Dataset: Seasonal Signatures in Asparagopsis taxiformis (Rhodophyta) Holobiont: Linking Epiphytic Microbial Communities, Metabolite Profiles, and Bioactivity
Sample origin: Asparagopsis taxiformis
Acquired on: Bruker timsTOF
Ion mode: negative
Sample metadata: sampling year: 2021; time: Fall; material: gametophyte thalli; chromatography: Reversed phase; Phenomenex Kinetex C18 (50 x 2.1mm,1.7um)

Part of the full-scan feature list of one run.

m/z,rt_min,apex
205.0356,0.42,4.6e5
286.8387,0.42,1.6e5
288.8368,0.42,7.9e4
117.0194,0.42,6.0e4
206.9123,0.42,5.8e4
143.0351,0.42,5.4e4
358.8238,0.42,4.1e4
360.8216,0.42,2.2e4
356.8257,0.42,2.0e4
116.9831,0.42,1.4e4
210.9252,0.42,6.9e3
330.9326,0.45,6.7e4
332.9477,0.45,2.2e4
177.8697,0.45,2.1e4
224.9231,0.45,6.4e3
222.9251,0.45,6.1e3
203.0200,0.48,3.0e5
346.9275,0.48,2.0e5
219.0150,0.48,1.9e5
276.8000,0.48,1.2e5
186.0410,0.48,1.2e5
182.8252,0.48,1.1e5
201.0044,0.48,9.6e4
228.8135,0.48,9.1e4
230.8114,0.48,9.1e4
180.8273,0.48,5.8e4
184.8231,0.48,5.4e4
141.0193,0.48,4.8e4
247.9795,0.48,4.4e4
240.8734,0.48,4.0e4
145.0145,0.48,3.0e4
189.0407,0.48,2.9e4
284.9445,0.48,2.3e4
282.9464,0.48,2.3e4
175.0251,0.48,2.2e4
160.8433,0.48,2.1e4
235.0465,0.48,2.0e4
271.8443,0.48,2.0e4
287.0050,0.48,1.9e4
220.9095,0.48,1.8e4
348.9429,0.48,1.6e4
284.7342,0.48,1.6e4
201.9911,0.48,1.6e4
176.9600,0.48,1.5e4
375.8917,0.48,1.5e4
250.8126,0.48,1.4e4
199.9929,0.48,1.4e4
242.8708,0.48,1.2e4
162.8410,0.48,1.1e4
138.9223,0.48,1.0e4
306.9271,0.48,9.9e3
142.9174,0.48,9.3e3
304.9286,0.48,9.1e3
136.9245,0.48,9.0e3
237.0257,0.48,8.9e3
327.9059,0.48,8.7e3
329.9037,0.48,8.0e3
244.8756,0.48,7.4e3
324.8076,0.48,7.3e3
368.7971,0.48,6.8e3
162.9204,0.48,6.3e3
160.9223,0.48,6.2e3
254.8174,0.48,5.9e3
206.8314,0.48,5.5e3
208.8296,0.48,4.9e3
126.9052,0.51,9.3e6
172.8432,0.51,5.7e6
218.8314,0.51,3.4e6
380.7145,0.51,3.1e6
170.8452,0.51,2.8e6
216.8332,0.51,2.1e6
214.8353,0.51,1.0e6
262.8216,0.51,9.4e5
264.8195,0.51,9.1e5
310.8078,0.51,2.0e5
135.0301,0.51,1.8e5
219.0514,0.51,1.4e5
262.8392,0.51,1.4e5
298.9416,0.51,1.1e5
128.8935,0.51,1.0e5
221.0306,0.51,9.4e4
260.8411,0.51,8.5e4
342.8287,0.51,7.7e4
105.0194,0.51,5.6e4
244.8283,0.51,4.9e4
130.9987,0.51,4.6e4
159.0301,0.51,4.6e4
344.8269,0.51,4.0e4
340.8310,0.51,3.8e4
334.7260,0.51,3.8e4
332.7276,0.51,3.8e4
149.0093,0.51,3.7e4
103.0039,0.51,3.5e4
156.0067,0.51,3.1e4
238.8760,0.51,2.8e4
242.8307,0.51,2.8e4
296.9623,0.51,2.7e4
298.9602,0.51,2.6e4
582.6468,0.51,2.5e4
130.8907,0.51,2.5e4
182.9937,0.51,2.4e4
190.9173,0.51,2.3e4
280.9312,0.51,2.2e4
188.9195,0.51,2.2e4
346.7792,0.51,2.2e4
113.0246,0.51,2.1e4
344.7807,0.51,2.0e4
157.0141,0.51,2.0e4
344.9485,0.51,2.0e4
246.9253,0.51,2.0e4
248.9232,0.51,1.9e4
191.0200,0.51,1.9e4
123.0089,0.51,1.8e4
138.0561,0.51,1.8e4
187.0250,0.51,1.8e4
222.9076,0.51,1.7e4
248.8149,0.51,1.7e4
129.0194,0.51,1.6e4
311.9384,0.51,1.6e4
148.9245,0.51,1.6e4
282.9290,0.51,1.6e4
320.8006,0.51,1.5e4
150.9226,0.51,1.5e4
139.0040,0.51,1.4e4
188.9055,0.51,1.4e4
536.6581,0.51,1.4e4
412.7348,0.51,1.3e4
196.9109,0.51,1.3e4
111.0089,0.51,1.3e4
534.6601,0.51,1.2e4
392.7315,0.51,1.2e4
247.9394,0.51,1.2e4
104.9750,0.51,1.2e4
160.9650,0.51,1.2e4
115.0037,0.51,1.2e4
374.8397,0.51,1.1e4
330.8115,0.51,1.1e4
154.9988,0.51,1.1e4
300.8545,0.51,1.1e4
268.8957,0.51,1.0e4
120.9699,0.51,1.0e4
240.8332,0.51,1.0e4
100.9882,0.51,9.8e3
122.0250,0.51,9.8e3
488.6705,0.51,9.7e3
263.9518,0.51,9.7e3
236.9053,0.51,9.5e3
370.8417,0.51,9.4e3
101.0245,0.51,9.2e3
328.8517,0.51,9.0e3
115.0402,0.51,9.0e3
201.0408,0.51,8.8e3
294.9110,0.51,8.7e3
296.8231,0.51,8.6e3
112.9874,0.51,8.6e3
153.0194,0.51,8.6e3
440.8299,0.51,8.5e3
265.9499,0.51,8.3e3
140.9194,0.51,8.0e3
326.8537,0.51,8.0e3
348.7770,0.51,7.9e3
169.0145,0.51,7.7e3
254.9161,0.51,7.7e3
174.9224,0.51,7.7e3
312.9222,0.51,7.7e3
233.0307,0.51,7.5e3
266.9334,0.51,7.5e3
174.8813,0.51,7.4e3
125.0244,0.51,7.2e3
426.7143,0.51,7.1e3
424.7158,0.51,6.9e3
184.9280,0.51,6.9e3
171.0665,0.51,6.8e3
208.9086,0.51,6.7e3
236.9393,0.51,6.7e3
318.8022,0.51,6.4e3
131.0351,0.51,5.9e3
366.7280,0.51,5.8e3
234.9067,0.51,5.8e3
378.7276,0.51,5.7e3
232.9091,0.51,5.7e3
318.9318,0.51,5.7e3
190.8966,0.51,5.6e3
238.9370,0.51,5.6e3
118.9987,0.51,5.6e3
224.9061,0.51,5.5e3
197.0096,0.51,5.5e3
177.0407,0.51,5.5e3
192.8942,0.51,5.3e3
142.9988,0.51,5.3e3
472.7019,0.51,5.1e3
206.9291,0.51,5.0e3
238.9206,0.51,4.9e3
322.8078,0.54,3.1e5
274.8216,0.54,2.2e5
276.8196,0.54,2.1e5
324.7546,0.54,2.0e5
326.7524,0.54,1.9e5
228.8332,0.54,1.7e5
226.8350,0.54,8.9e4
230.8312,0.54,8.6e4
322.7566,0.54,6.5e4
328.7505,0.54,5.9e4
185.0094,0.54,3.5e4
217.0357,0.54,3.4e4
199.0251,0.54,2.0e4
185.0458,0.54,1.9e4
208.0617,0.54,1.6e4
121.0297,0.54,1.2e4
238.0724,0.54,9.9e3
166.9986,0.54,9.7e3
402.8494,0.54,8.9e3
155.0351,0.54,8.5e3
184.8833,0.54,7.8e3
101.0609,0.54,7.7e3
172.9244,0.54,7.4e3
312.8232,0.54,6.8e3
116.9288,0.54,6.5e3
245.0670,0.54,5.9e3
386.8554,0.54,5.8e3
400.8513,0.54,5.6e3
404.8485,0.54,5.0e3
356.8441,0.66,1.8e4
354.8463,0.66,1.0e4
310.9424,0.77,1.4e4
372.8228,0.77,1.3e4
212.8960,0.80,5.8e3
214.8938,0.84,8.3e3
414.8493,0.86,2.5e4
412.8515,0.86,1.3e4
258.8436,0.89,3.3e4
256.8457,0.89,1.7e4
217.0033,1.89,6.0e3
412.8516,3.74,1.8e4
416.8473,3.77,1.9e4
414.8494,3.79,3.5e4
372.8230,4.00,9.7e3
228.9321,4.05,4.9e3
188.9395,4.15,8.9e3
202.9755,4.46,6.2e3
362.8101,4.48,5.0e3
526.6810,4.53,5.4e3
510.5866,4.53,5.0e3
528.6787,4.55,7.7e3
408.7575,4.60,1.4e4
406.7593,4.60,1.4e4
248.9229,4.60,1.2e4
246.9250,4.61,1.1e4
404.7615,4.61,5.0e3
144.0454,4.65,6.5e3
468.7790,4.75,9.1e3
466.7807,4.75,8.5e3
454.7458,4.79,7.0e3
294.9093,4.79,5.5e3
157.1235,4.87,7.4e3
156.0667,4.94,9.3e3
430.8288,5.01,2.5e4
458.6734,5.05,7.9e3
456.6754,5.05,5.9e3
460.6712,5.05,5.3e3
368.8442,5.07,4.8e3
568.6914,5.10,1.1e4
460.6345,5.12,1.9e4
570.6898,5.12,1.7e4
462.6328,5.12,1.4e4
458.6368,5.12,1.3e4
190.0510,5.14,6.2e3
504.6618,5.16,8.7e3
506.6592,5.16,7.8e3
238.8850,5.16,5.7e3
564.5792,5.18,8.5e3
566.5770,5.18,7.9e3
448.7700,5.19,1.4e4
335.0514,5.19,1.1e4
379.0410,5.19,1.0e4
446.7722,5.21,5.4e3
329.2336,5.23,5.6e3
348.7364,5.26,1.1e4
346.7386,5.26,1.0e4
516.6788,5.26,7.4e3
494.7760,5.28,1.2e4
388.7492,5.28,6.7e3
498.7716,5.28,5.8e3
514.6811,5.28,5.4e3
390.7470,5.30,6.0e3
372.6729,5.30,4.9e3
307.1553,5.32,5.2e3
333.1458,5.32,5.1e3
239.0779,5.33,1.8e4
508.6888,5.37,6.8e3
510.6867,5.37,5.7e3
506.6910,5.37,5.0e3
538.5456,5.39,2.6e4
542.5419,5.39,1.4e4
536.5474,5.39,1.3e4
418.2000,5.42,4.2e4
422.7357,5.44,8.9e3
436.7328,5.44,5.4e3
482.6738,5.46,1.8e4
480.6755,5.46,1.2e4
484.6717,5.46,1.2e4
293.1762,5.49,1.3e5
236.1058,5.49,4.0e4
221.1550,5.49,2.4e4
157.1236,5.49,1.2e4
642.5089,5.51,1.7e4
640.5106,5.51,1.3e4
644.5065,5.51,1.2e4
164.0719,5.51,5.4e3
638.5128,5.51,5.1e3
646.5045,5.51,5.1e3
621.0222,5.53,1.1e4
329.2338,5.53,7.0e3
554.6779,5.53,6.5e3
408.7132,5.53,5.9e3
556.6759,5.53,5.7e3
343.2499,5.53,5.2e3
406.7154,5.53,5.0e3
347.1253,5.55,5.3e3
546.6728,5.57,9.3e3
548.6706,5.57,8.3e3
500.6843,5.59,2.9e4
452.6630,5.59,2.6e4
498.6860,5.59,1.9e4
450.6650,5.59,1.6e4
496.6876,5.61,5.7e3
337.2022,5.68,1.1e4
570.7556,5.68,5.7e3
568.7574,5.68,4.9e3
530.5735,5.74,9.8e3
532.5715,5.74,9.6e3
484.7290,5.74,7.9e3
482.7314,5.74,7.3e3
195.1391,5.74,6.3e3
239.1293,5.74,6.1e3
534.5695,5.74,5.1e3
676.6311,5.76,6.6e3
678.6294,5.76,6.1e3
489.0530,5.76,5.7e3
528.6789,5.78,7.4e4
540.5803,5.78,6.4e4
526.6810,5.78,5.0e4
538.5823,5.78,4.7e4
524.6835,5.78,1.3e4
536.5845,5.78,1.2e4
532.6754,5.78,1.1e4
544.5768,5.78,1.0e4
468.6578,5.81,3.6e4
466.6597,5.81,2.7e4
622.6030,5.81,1.0e4
620.6056,5.81,9.0e3
464.6615,5.81,6.0e3
472.6536,5.81,5.8e3
618.6069,5.81,5.0e3
431.0471,5.83,9.0e3
360.9204,5.86,5.4e3
362.9184,5.86,5.4e3
584.6239,5.88,5.8e3
404.7626,5.88,5.4e3
582.6257,5.88,5.3e3
402.7646,5.88,4.9e3
484.6888,5.88,4.9e3
578.5946,5.92,1.3e4
580.5926,5.92,1.2e4
576.5962,5.92,6.2e3
582.5907,5.92,6.2e3
397.2595,5.93,9.8e3
574.6842,5.96,1.3e4
572.6865,5.96,8.7e3
522.7360,5.97,7.3e3
385.1045,5.97,7.0e3
562.6328,5.97,5.8e3
221.1548,6.04,6.4e3
171.1389,6.06,1.3e4
361.2020,6.06,6.3e3
195.1391,6.08,1.2e4
218.9313,6.08,1.1e4
247.1706,6.08,5.3e3
277.1447,6.12,1.4e4
732.9389,6.16,2.4e4
277.1813,6.18,1.5e4
367.2489,6.18,7.0e3
206.1550,6.24,6.6e3
399.1195,6.26,1.2e4
326.9063,6.28,1.7e4
235.1216,6.28,1.7e4
221.1548,6.28,1.2e4
324.9083,6.28,8.1e3
293.1758,6.35,8.8e3
223.0283,6.35,5.8e3
351.2182,6.42,1.4e4
223.1343,6.48,3.1e4
589.0322,6.48,1.6e4
276.7995,6.48,9.5e3
277.1843,6.52,8.4e3
271.2283,6.57,8.7e3
473.0733,6.63,2.3e4
471.0752,6.63,1.2e4
445.1866,6.65,5.6e4
328.9221,6.65,1.6e4
